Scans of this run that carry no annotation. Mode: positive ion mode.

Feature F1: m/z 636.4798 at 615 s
634.4206 12
633.3995 29
621.4199 38
563.3763 39
561.3572 15
545.3714 15
506.3347 24
505.3341 73
487.3315 12
448.2953 17
447.2896 100
425.3100 11
390.2491 15
389.2509 95
387.2293 17
367.2687 13
336.2100 13
335.1949 31
331.2069 32
317.1885 15
313.1972 41
289.1877 22
280.1554 13
278.1413 22
273.1719 11
255.1590 17
233.1764 84
215.1659 12
193.1409 14
186.1272 22
175.1324 83
157.1195 27
117.0890 55
115.0758 32
108.0817 12
99.0792 12

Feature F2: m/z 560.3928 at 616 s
560.3911 100
558.3784 11
501.4083 3
501.3715 4
500.3678 10
499.2531 2
449.2756 7
448.2676 35
447.2486 3
446.2544 9
389.2411 3
388.2458 5
336.1396 13
334.1270 6
309.2781 2
305.1741 2
276.1206 3
254.1379 7
238.1330 3
237.1337 4
236.1288 13
221.0883 4
208.1329 12
199.0994 3
197.0877 5
193.1201 4
181.1232 5
181.0845 3
179.0720 5
177.0881 7
163.1159 3
153.0883 3
151.0749 2
147.1171 2
142.0581 2
121.0262 2

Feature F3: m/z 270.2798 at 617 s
270.2794 100
254.2479 15
230.1389 14
227.1433 6
226.1435 32
226.1047 7
225.1602 80
224.1301 12
212.1257 6
210.1109 10
208.0984 5
207.1497 20
186.2157 5
169.1065 8
169.0836 7
168.1007 51
167.1154 10
164.1256 5
155.0238 5
148.0872 13
146.0849 5
141.1000 5
140.1067 9
116.1025 11
105.0750 6
98.0552 10
96.9939 5

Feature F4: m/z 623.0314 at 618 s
623.0316 93
559.0190 4
558.0158 36
541.0096 12
540.0051 100
478.9886 5
477.9877 40
475.9936 24
457.9827 7
455.9864 19
415.9723 12
413.9781 15
395.9659 4
393.9700 25
373.9650 5
353.9551 6
351.9587 9
333.9493 4
331.9535 12
329.9578 4
311.9446 3
291.9390 5
289.9424 7
287.9471 5
269.9380 4

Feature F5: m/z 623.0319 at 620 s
623.0308 100
559.0209 4
558.0172 34
541.0092 10
540.0048 96
478.9885 4
477.9900 41
475.9927 19
457.9822 6
455.9870 18
415.9707 15
413.9752 13
395.9675 4
393.9689 21
391.9747 4
373.9641 4
353.9571 4
351.9590 8
333.9489 4
331.9552 9
329.9596 4
290.9270 5
289.9431 7

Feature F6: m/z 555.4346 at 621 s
498.3556 4
443.2875 6
392.2844 3
391.2818 20
386.2233 6
331.1710 3
255.1416 10
254.1387 100
253.1286 3
252.1232 8
241.0690 6
237.1298 12
236.1286 88
234.1134 14
223.0612 6
221.0433 6
218.1138 8
211.0559 3
209.1171 8
208.1312 28
207.0999 4
206.1153 4
197.0802 3
195.0627 6
191.1051 5
190.1207 23
181.1222 11
180.1387 5
179.0639 3
167.1269 3
163.1116 14
162.1265 3
151.0762 4
147.1160 4
141.0577 3
140.1070 3

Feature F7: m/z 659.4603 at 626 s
659.4587 100
657.4880 8
607.3829 7
601.4401 7
600.4469 12
599.4377 66
578.4521 17
577.4557 13
563.3550 10
548.3281 8
547.3275 19
487.3107 19
466.3272 8
465.3293 35
417.2686 18
391.2857 8
389.2559 15
381.2695 9
368.2112 9
363.2768 7
353.2072 31
351.2009 7
336.2464 7
334.1270 14
333.1409 10
332.2035 6
331.2017 11
313.1970 8
291.2122 7
269.1502 38
267.0872 7
256.0786 18
231.1505 7
223.1426 30
117.0894 10
101.0611 7

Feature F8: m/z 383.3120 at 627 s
383.3110 100
381.2851 52
381.2232 7
340.3586 14
340.2121 5
340.0834 5
337.2397 6
336.2274 21
315.1326 5
292.1752 8
291.1686 46
280.1820 6
279.1584 6
275.1727 5
263.2399 6
263.1291 8
236.1293 6
235.1380 8
234.1105 10
226.1609 5
225.1607 17
211.1290 5
209.0526 5
208.1004 8
206.1194 9
182.1186 5
180.1012 16
176.9657 5
172.0628 6
165.0198 6
157.1350 9
149.0624 5
126.0917 6
95.0860 11

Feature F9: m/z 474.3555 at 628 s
474.3538 100
472.3663 11
471.3657 22
432.2016 7
371.1598 2
364.2436 2
363.2264 6
362.2345 29
360.2080 3
304.1298 2
294.1776 6
275.0574 2
264.1942 2
251.1119 2
250.1835 3
250.1064 6
226.1352 2
197.1260 2
197.0771 4
191.1050 3
184.0994 2
155.0698 18
137.1362 2
137.0586 2
136.0714 2
121.0956 2
118.0848 2

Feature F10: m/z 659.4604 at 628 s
659.4634 100
621.4185 11
600.4404 27
599.4347 76
578.4603 7
577.4519 20
547.3345 16
505.3405 20
487.3165 19
466.3392 6
465.3357 33
447.2899 11
445.2764 7
443.3207 11
417.2684 8
391.2557 5
389.2482 13
386.2310 8
381.2721 15
371.2466 5
368.2143 5
353.2047 25
334.1441 5
331.2105 5
312.1391 5
307.2010 6
279.1264 7
269.1506 48
253.1051 5
252.1182 9
233.1734 6
223.1448 27
216.0991 5
188.1100 5
173.1145 5
115.0759 6

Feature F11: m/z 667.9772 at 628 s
666.4282 19
665.4174 21
647.5414 14
622.4174 11
621.4201 25
564.3802 16
563.3776 48
561.3678 21
537.5312 30
506.3447 21
505.3339 81
448.2896 11
447.2926 100
445.2713 10
429.2813 25
390.2554 19
389.2518 64
371.2370 17
336.1379 31
331.2088 25
313.1992 37
299.3091 18
291.2116 10
290.1344 11
282.2767 12
281.2953 10
281.1407 10
255.1549 12
233.1739 84
215.1646 23
197.1123 12
186.1207 34
175.1320 95
158.1215 12
157.1219 31
117.0913 62

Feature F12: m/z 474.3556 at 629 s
474.3558 100
472.3686 20
472.3351 5
471.3655 34
446.2580 3
433.2162 3
432.2033 15
417.1721 3
389.1605 3
386.1973 4
364.2255 4
363.2336 9
362.2316 48
361.0481 3
360.2181 6
341.1914 3
339.2346 3
326.0937 3
314.1002 3
304.1276 3
294.1721 6
242.1405 3
233.1164 3
200.1581 4
197.1905 3
191.1022 4
187.1186 3
178.1251 4
174.9714 3
156.0727 3
155.0692 4
146.0804 3
97.0618 6

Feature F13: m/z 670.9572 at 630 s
670.9569 100
622.4243 7
621.4220 20
564.3742 14
563.3733 41
561.3578 10
538.5485 12
537.5357 9
506.3426 21
505.3373 32
503.3114 10
448.3009 15
447.2917 78
445.2849 7
390.2509 13
389.2504 78
387.2401 10
336.1406 9
331.2119 18
313.1999 13
299.3015 19
291.2166 8
282.2775 10
273.1669 7
257.2462 7
244.1642 9
244.1303 7
239.0512 9
233.1724 28
197.1129 9
186.1228 21
175.1333 33
157.1249 10
157.1014 15
117.0922 16
115.0769 6

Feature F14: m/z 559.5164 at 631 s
559.5183 100
517.2863 2
514.2328 3
441.3150 1
385.1264 1
337.2355 4
326.1337 1
309.2030 3
301.0651 2
282.1727 1
281.2960 2
281.1696 4
261.1577 1
251.1244 2
243.0009 1
226.1064 1
223.0507 2
195.0659 2
193.1194 9
190.1056 2
178.0878 2
177.0889 29
175.0821 2
157.0721 1
151.0732 1
132.0992 1
123.0348 2

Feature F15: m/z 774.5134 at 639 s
774.5109 100
772.4942 8
716.5135 3
715.4996 6
714.4899 16
712.4709 5
694.4816 3
662.3788 6
658.4189 4
654.4828 3
603.3624 6
602.3581 11
509.2581 3
486.2633 3
413.2621 8
352.1730 8
351.1796 3
335.1645 5
334.1625 17
332.1424 3
323.1259 3
317.1545 4
316.1572 10
306.1653 10
305.1660 4
298.1387 6
295.1168 4
288.1580 11
286.1393 3
270.2393 4
268.9822 5
261.1117 3
260.1589 3
247.1326 3
241.1654 3
237.1105 3

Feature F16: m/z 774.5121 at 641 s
774.5087 100
772.4959 7
716.5215 6
716.4818 5
715.4909 15
714.4922 19
713.4664 6
712.4755 5
662.3880 5
655.4813 4
654.4632 5
602.3937 5
602.3572 7
542.3582 8
406.2251 4
400.1650 5
355.0677 6
352.1758 16
335.1733 6
334.1681 26
308.1814 4
306.1725 11
297.1447 5
295.1137 7
289.1612 6
288.1580 12
270.1525 11
260.1614 8
243.1371 4
236.1776 4
224.0698 4
223.0642 6
211.0581 4
204.1394 4
183.0721 4
132.9895 6

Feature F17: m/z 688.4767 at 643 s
688.4744 100
686.4581 15
685.4332 10
629.4564 10
628.4606 14
577.3571 4
576.3461 12
516.3199 6
462.2046 6
408.1492 3
364.2113 5
358.1957 5
331.1628 3
309.1537 4
308.1477 27
299.0750 4
290.1408 4
251.0872 4
244.1351 5
234.1544 5
216.1442 3
213.0797 4
207.1395 3
194.1253 4
164.0977 4
142.0474 3
129.0924 4

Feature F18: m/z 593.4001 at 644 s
593.4016 86
591.4470 5
591.3922 14
533.3771 20
482.2814 5
481.2748 25
479.2552 11
422.2473 5
421.2562 19
415.3054 6
380.2786 5
361.2585 5
327.3386 6
311.3245 5
310.3088 100
309.3271 16
309.1369 5
282.2783 9
270.9970 4
265.1207 5
236.0896 5
213.0756 20
198.0844 5
195.0661 10
194.1316 5
185.0782 9
183.0555 4
168.0723 5
150.0646 6
139.0766 12
97.0664 6

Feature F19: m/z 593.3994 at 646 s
593.4031 100
591.3899 19
590.3995 3
534.3823 8
533.3859 19
481.2712 28
479.2666 4
477.3187 3
422.2510 3
421.2483 7
328.3398 4
327.3285 12
313.1498 4
311.3091 7
310.3128 46
309.3401 7
309.3187 6
300.1919 4
287.1585 4
286.1446 3
265.1374 4
215.0850 4
214.0805 16
213.0765 51
212.0614 5
211.0438 4
195.0673 5
185.0844 11
184.0548 3
167.0688 8
152.0734 4
149.0586 5
133.0984 4
121.0642 4
111.0390 3

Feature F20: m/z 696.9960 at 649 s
695.4667 9
694.4589 17
693.4561 10
679.4608 30
622.4121 14
621.4104 19
564.3829 13
563.3727 46
561.3660 9
506.3413 15
505.3318 49
503.3151 8
487.3248 9
448.2941 13
447.2920 100
445.2842 12
429.2780 11
390.2507 16
389.2499 47
387.2274 8
371.2358 11
367.2727 9
349.2539 13
331.2097 21
313.2039 19
292.2186 11
291.2171 20
255.1571 12
233.1711 34
215.1592 14
197.1157 10
186.1230 14
175.1332 54
157.1159 12
117.0922 33
115.0725 8

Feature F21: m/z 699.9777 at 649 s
699.9752 100
680.4593 7
679.4543 20
662.4481 7
622.4284 10
621.4158 21
564.3773 12
563.3727 55
561.3406 8
506.3416 11
505.3321 51
503.3196 8
448.2943 27
447.2883 55
390.2529 18
389.2508 62
372.2498 7
371.2304 12
355.0680 21
331.2103 30
329.2029 9
313.1924 10
291.2126 13
287.1577 7
255.1555 9
233.1746 20
215.1643 8
215.1433 9
211.0546 11
197.1142 11
186.1251 14
177.1170 11
175.1316 55
158.1190 9
132.0999 10
117.0911 25

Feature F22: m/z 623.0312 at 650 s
623.0323 85
559.0170 3
558.0189 32
541.0093 12
540.0063 100
478.9870 5
477.9911 36
475.9958 21
457.9831 6
455.9859 19
416.9594 4
415.9738 13
413.9786 14
411.9818 4
395.9619 5
393.9707 22
373.9645 4
371.9674 3
353.9550 4
351.9596 7
333.9497 4
331.9565 13
329.9575 4
311.9489 4
291.9427 4
290.9268 4
289.9420 8
269.9393 4
125.9903 4

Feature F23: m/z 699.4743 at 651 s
699.4762 100
680.4644 7
679.4544 13
677.4521 11
622.4142 10
621.4167 41
619.4018 5
564.3714 6
563.3802 24
561.3611 10
506.3477 6
505.3368 25
503.3173 13
448.2909 19
447.2927 49
445.2802 10
429.2767 9
390.2441 8
389.2503 44
387.2339 10
371.1030 6
332.2113 6
331.2056 7
314.1982 6
313.1952 9
291.2148 10
273.1859 8
255.1558 10
233.1727 24
186.1232 16
176.1359 5
175.1329 30
157.1177 7
157.1009 13
117.0913 13
115.0758 8

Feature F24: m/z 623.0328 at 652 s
623.0298 84
558.0157 37
541.0075 13
540.0048 100
494.0007 4
478.9867 4
477.9893 41
475.9908 22
457.9810 7
455.9877 20
416.9559 4
415.9732 14
413.9756 15
411.9808 3
393.9698 23
353.9553 7
351.9575 12
349.9627 4
333.9493 5
331.9541 10
329.9586 6
311.9471 4
309.9505 4
291.9394 5
289.9397 6
287.9471 4

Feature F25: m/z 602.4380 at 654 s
602.4413 100
600.4217 14
599.4523 6
584.4384 4
557.4975 4
491.3207 17
490.3148 35
489.2956 5
488.2917 14
444.3023 5
434.2441 4
378.1913 10
376.1752 13
323.0167 5
307.1884 6
228.1257 5
226.1959 4
175.0858 4
164.0827 5
153.0932 6
140.0359 5
123.0753 4
120.0445 5
111.0785 5

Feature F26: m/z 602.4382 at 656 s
602.4401 100
600.4233 18
572.1963 3
546.3715 4
491.3152 7
490.3138 24
489.2921 6
488.3003 16
473.3193 4
416.2534 4
378.1867 14
376.1731 4
353.2612 3
323.1309 3
322.1278 3
310.9973 3
297.2073 4
265.1263 5
249.1629 3
239.1058 3
238.1553 3
223.1105 4
192.1308 3
180.0754 4
175.0802 3
165.0903 3
151.0743 3
101.9054 3

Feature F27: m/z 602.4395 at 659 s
602.4357 100
600.4209 9
537.3715 3
491.3133 4
490.3153 25
488.2911 3
455.3046 3
379.1997 3
378.1842 6
360.1759 6
310.3071 3
284.1387 4
263.1661 6
194.0918 3
191.1068 3
191.0473 3
177.1006 3

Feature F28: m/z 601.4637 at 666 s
601.4661 100
338.1399 5
335.1305 5
280.1350 6
151.1107 4
121.1068 6

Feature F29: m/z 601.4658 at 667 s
601.4642 100
449.1644 5
169.0741 6
167.0013 5
143.0708 6
141.0968 7
125.0835 6
125.0701 5
124.0867 6
95.0485 6

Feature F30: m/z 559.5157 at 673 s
559.5191 100
557.4406 39
557.3662 6
340.2517 4
321.1623 3
285.1121 3
277.1782 4
257.1104 3
247.1725 4
164.0689 3
133.0615 4
101.0608 3

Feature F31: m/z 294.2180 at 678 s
294.2151 22
292.1967 6
264.2224 6
250.1599 9
249.1590 100
248.1431 6
247.1462 29
237.1227 17
235.0943 5
234.1199 5
221.1661 46
193.1343 8
191.1198 6
179.1072 6
164.0997 6
162.0920 8
152.1112 8
146.1012 5
138.0752 5
137.0715 28
134.0927 12
125.0692 33
124.0912 6
110.0604 6
109.1045 6

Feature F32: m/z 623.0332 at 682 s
623.0331 100
602.0338 3
559.0211 6
558.0184 39
541.0047 8
540.0052 99
496.0013 3
478.9900 7
477.9888 41
475.9928 25
457.9824 10
455.9897 23
415.9701 17
413.9752 20
411.9805 3
395.9686 5
394.9741 3
393.9702 21
391.9749 4
373.9599 5
371.9662 4
353.9520 6
352.9417 7
351.9622 10
333.9561 4
331.9551 11
311.9430 4
310.9365 4
291.9356 8
289.9442 6
287.9424 6
268.9823 3
247.9331 3

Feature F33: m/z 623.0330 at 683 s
623.0303 90
559.0150 7
558.0148 33
541.0057 11
540.0051 100
478.9922 7
477.9886 34
475.9935 37
457.9868 6
456.9892 4
455.9888 23
416.9567 4
415.9742 15
413.9767 15
395.9671 6
393.9705 24
391.9714 5
373.9688 7
354.9464 5
353.9525 6
352.9506 4
351.9646 6
349.9639 6
332.9472 5
331.9525 13
329.9604 4
311.9462 5
309.9503 6
291.9350 6
290.9250 4
289.9440 8
287.9471 8
269.9315 6
204.9735 4
125.9882 6

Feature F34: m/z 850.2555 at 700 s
503.1143 5
446.1217 8
445.1319 7
431.0823 6
430.0900 11
429.0898 23
375.0768 10
374.0913 10
373.0851 24
372.1042 11
371.1008 43
361.0291 10
360.0256 15
359.0282 49
357.0671 25
356.0671 27
355.0697 100
342.0127 4
341.0191 7
303.0186 6
301.0560 5
300.0604 15
299.0627 48
297.0899 7
287.0061 8
286.0055 6
285.0070 22
282.0508 5
281.0518 11
239.0958 9
227.0335 6
226.0442 5
225.0401 12
223.0650 22
168.0570 7
167.0546 21

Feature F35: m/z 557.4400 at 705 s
557.4373 100
455.2957 3
343.0426 3
339.1090 3
285.0154 3
267.0971 3
224.1404 3
136.0598 3

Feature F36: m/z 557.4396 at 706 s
557.4381 100
555.2757 3
499.2445 3
381.1507 3
363.2536 3
327.0956 3
265.0827 3
220.8943 4
177.1279 3

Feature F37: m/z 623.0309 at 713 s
623.0305 68
602.0233 6
558.0202 29
541.0311 4
540.0058 100
496.0033 4
478.9876 5
477.9907 43
477.0030 5
475.9946 13
457.9810 7
455.9876 20
416.9603 7
413.9744 8
393.9678 20
391.9720 8
373.9622 4
353.9621 5
351.9619 9
349.9572 5
332.9603 5
331.9539 12
311.9442 6
292.9185 4
289.9955 4
289.9424 13
287.9474 5
285.9538 4
269.9298 5
245.9327 5
232.9234 6
206.9649 4
204.9752 5
203.1146 4
125.9916 5
103.0115 4

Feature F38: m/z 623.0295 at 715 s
623.0353 100
621.3621 4
602.0278 6
558.0131 35
541.0020 6
540.0040 70
477.9930 35
477.0019 8
475.9902 24
457.9746 5
455.9893 16
415.9689 32
414.9577 4
413.9752 12
395.9727 4
393.9715 28
371.9618 5
351.9669 8
331.9501 7
329.9593 5
309.9437 5
292.9267 5
291.9391 9
290.9243 8
289.9405 6
288.9320 6
287.9466 6
274.9341 5
269.9421 5
248.9774 5
247.9375 5
230.9747 5
208.9717 6
206.9704 8
204.9731 4
164.9589 4

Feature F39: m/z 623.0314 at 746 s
623.0311 100
621.4268 9
621.3312 11
602.0469 8
559.0159 9
558.0184 24
541.9855 8
541.0132 18
540.0079 89
539.8802 7
477.9874 45
475.9930 54
474.0457 8
457.9960 8
455.9810 38
415.9674 18
413.9703 23
409.1605 8
395.9713 10
393.9663 37
371.9684 10
371.2242 9
352.9472 12
351.9587 8
331.9547 17
309.9450 15
290.9258 8
289.9305 11
288.9254 10
287.9511 16
246.9097 7
232.9156 7
181.0876 9
165.0637 9
162.0559 9

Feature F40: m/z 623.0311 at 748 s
623.0325 72
621.4116 7
560.0293 6
558.0142 30
541.0123 10
540.0083 100
520.0108 7
478.9977 11
478.9638 6
477.9869 29
475.9990 14
457.9828 14
455.9801 29
415.9657 14
413.9760 18
393.9730 16
391.9738 8
353.9606 9
351.9596 6
336.9434 7
331.9550 31
329.9575 14
311.9479 11
308.9307 7
307.1602 6
295.1446 7
291.9326 6
287.9514 8
269.9560 7
267.9474 11
263.1608 7
246.9248 10
245.9334 10
233.1125 7
186.9592 7
180.9826 6

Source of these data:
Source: Cutibacterium acnes
Acquired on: maXis
Preparation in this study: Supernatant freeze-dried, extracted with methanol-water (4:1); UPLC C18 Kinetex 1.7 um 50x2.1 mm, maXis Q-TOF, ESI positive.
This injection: treatment: monoculture; strain: KPA171202; time: day 8; extract: methanol-water (4:1); medium: BHI broth, anaerobic; material: culture supernatant
Title: C.acnes and S.aureus BHI coculture
